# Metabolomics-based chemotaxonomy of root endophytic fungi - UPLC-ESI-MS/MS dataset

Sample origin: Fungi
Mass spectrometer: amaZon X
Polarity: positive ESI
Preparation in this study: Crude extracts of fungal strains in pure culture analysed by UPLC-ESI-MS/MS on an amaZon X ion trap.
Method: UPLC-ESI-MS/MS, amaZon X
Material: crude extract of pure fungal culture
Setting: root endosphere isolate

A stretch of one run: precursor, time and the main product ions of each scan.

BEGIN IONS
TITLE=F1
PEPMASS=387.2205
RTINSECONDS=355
135.0869 13
192.9795 12
195.0208 59
327.0309 16
337.0212 12
341.0100 13
343.0151 11
344.1332 13
345.0546 100
346.0774 13
353.0197 21
354.0203 16
357.0484 14
359.0219 13
367.0499 12
369.0264 68
370.0004 37
371.0226 13
END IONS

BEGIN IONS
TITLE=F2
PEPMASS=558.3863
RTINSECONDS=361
241.9725 33
242.9934 20
243.9828 79
244.9835 36
245.9373 39
248.0661 45
261.9883 19
287.9581 100
288.9641 35
289.9561 58
305.9547 19
410.0393 29
449.1116 27
478.0587 33
522.1189 28
523.0612 66
540.0353 31
541.1060 45
END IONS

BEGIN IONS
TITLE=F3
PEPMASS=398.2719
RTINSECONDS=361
147.0409 43
151.0308 19
164.9976 74
166.0156 21
179.0048 29
189.1254 100
217.0796 27
235.1666 27
244.8930 24
255.0625 20
272.0663 71
273.2295 21
274.0555 20
283.1492 21
284.0482 30
287.7925 24
380.9972 21
389.0910 27
END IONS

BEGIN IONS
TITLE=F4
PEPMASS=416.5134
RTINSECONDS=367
214.0793 18
215.0753 5
359.1412 100
360.1107 22
361.1486 3
END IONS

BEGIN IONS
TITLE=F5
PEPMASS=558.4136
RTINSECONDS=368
225.7726 35
241.9673 66
244.0113 84
247.9732 35
287.9466 76
308.7603 36
390.0844 38
450.0392 47
467.0376 100
478.1119 74
512.2234 42
522.2037 44
523.1022 69
537.7123 35
538.9982 39
540.1036 81
541.0148 43
542.8968 35
END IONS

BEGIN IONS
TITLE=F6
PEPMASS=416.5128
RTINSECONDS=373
214.1070 18
215.0732 4
359.1527 100
360.1364 21
361.1428 3
END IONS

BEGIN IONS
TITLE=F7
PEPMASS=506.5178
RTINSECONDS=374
148.0137 20
173.1067 17
202.0335 28
280.0848 10
307.1390 11
319.1046 18
320.1330 10
321.1565 29
331.1420 11
337.1319 20
339.2148 12
349.1398 29
350.1750 9
367.1643 100
368.1481 37
385.1459 17
488.1756 52
489.1864 16
END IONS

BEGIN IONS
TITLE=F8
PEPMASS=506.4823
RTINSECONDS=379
148.0250 20
173.0285 15
185.1146 9
202.0326 29
203.1198 9
319.1448 10
321.1452 35
331.1452 11
337.1084 15
339.0828 11
349.1168 18
367.1396 100
368.1210 23
385.1109 14
452.1944 9
470.1810 11
488.1906 34
489.2055 19
END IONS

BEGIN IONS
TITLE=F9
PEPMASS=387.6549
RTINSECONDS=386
167.0130 5
180.9865 15
184.1039 3
195.0265 8
208.0392 7
209.0225 92
219.0142 73
220.0371 16
309.0176 20
310.0718 5
323.0789 3
329.1328 7
331.1016 6
341.0167 12
342.0521 3
347.0407 4
359.0619 100
360.1122 15
END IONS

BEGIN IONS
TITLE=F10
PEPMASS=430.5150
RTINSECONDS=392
214.1053 29
215.1110 6
373.1837 100
374.1233 26
375.1574 3
END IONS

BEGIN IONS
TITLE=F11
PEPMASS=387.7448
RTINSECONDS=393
165.1210 14
167.0045 10
193.0421 24
193.9841 18
195.0030 100
195.9739 11
209.0767 14
219.0328 75
308.9938 12
328.3723 10
329.1566 17
340.9726 16
344.0063 10
344.9724 10
355.0544 31
359.0251 93
360.0265 16
368.9957 18
END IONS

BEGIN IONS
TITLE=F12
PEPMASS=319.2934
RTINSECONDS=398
165.0481 46
166.0083 5
181.0227 100
182.0434 11
251.0513 31
252.0369 5
259.0589 2
287.0604 10
END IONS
